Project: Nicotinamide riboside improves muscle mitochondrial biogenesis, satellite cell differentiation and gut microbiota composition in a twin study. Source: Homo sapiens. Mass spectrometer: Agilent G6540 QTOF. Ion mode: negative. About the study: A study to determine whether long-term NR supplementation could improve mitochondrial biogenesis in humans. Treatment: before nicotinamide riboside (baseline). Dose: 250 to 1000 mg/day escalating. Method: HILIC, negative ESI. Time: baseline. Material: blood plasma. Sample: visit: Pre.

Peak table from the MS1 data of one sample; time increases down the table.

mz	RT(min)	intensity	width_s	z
334.994	9.00	9.0e2	13	-
438.997	9.00	8.9e2	21	-
564.999	9.00	8.3e2	29	-
186.104	9.00	8.3e2	50	-
300.994	9.02	1.0e3	39	-
119.037	9.02	9.0e2	11	-
316.988	9.02	8.4e2	10	-
382.996	9.02	8.3e2	53	-
450.999	9.03	8.9e2	9	-
460.999	9.03	8.9e2	7	-
456.996	9.03	8.3e2	5	-
422.998	9.04	9.0e2	43	-
348.993	9.05	9.1e2	11	-
368.988	9.06	9.5e2	12	-
314.992	9.06	9.2e2	13	-
400.992	9.07	8.8e2	15	-
480.998	9.07	8.8e2	37	-
736.994	9.07	8.2e2	6	-
376.994	9.08	1.2e3	8	-
448.999	9.08	8.7e2	5	-
402.996	9.08	8.6e2	15	-
374.990	9.09	1.1e3	29	-
322.995	9.09	9.8e2	12	-
487.001	9.10	8.1e2	9	-
490.999	9.12	8.5e2	17	-
506.993	9.12	8.3e2	10	-
799.005	9.12	8.2e2	23	-
346.994	9.13	8.4e2	5	-
450.989	9.13	8.2e2	19	-
434.996	9.13	8.1e2	32	-
523.001	9.14	8.8e2	8	-
548.999	9.15	9.9e2	57	-
344.988	9.15	8.2e2	20	-
326.992	9.16	1.2e3	9	-
488.997	9.16	1.1e3	20	-
458.994	9.16	9.4e2	17	-
502.997	9.16	9.2e2	17	-
500.996	9.16	9.1e2	18	-
342.992	9.16	9.1e2	48	-
324.992	9.17	1.0e3	32	-
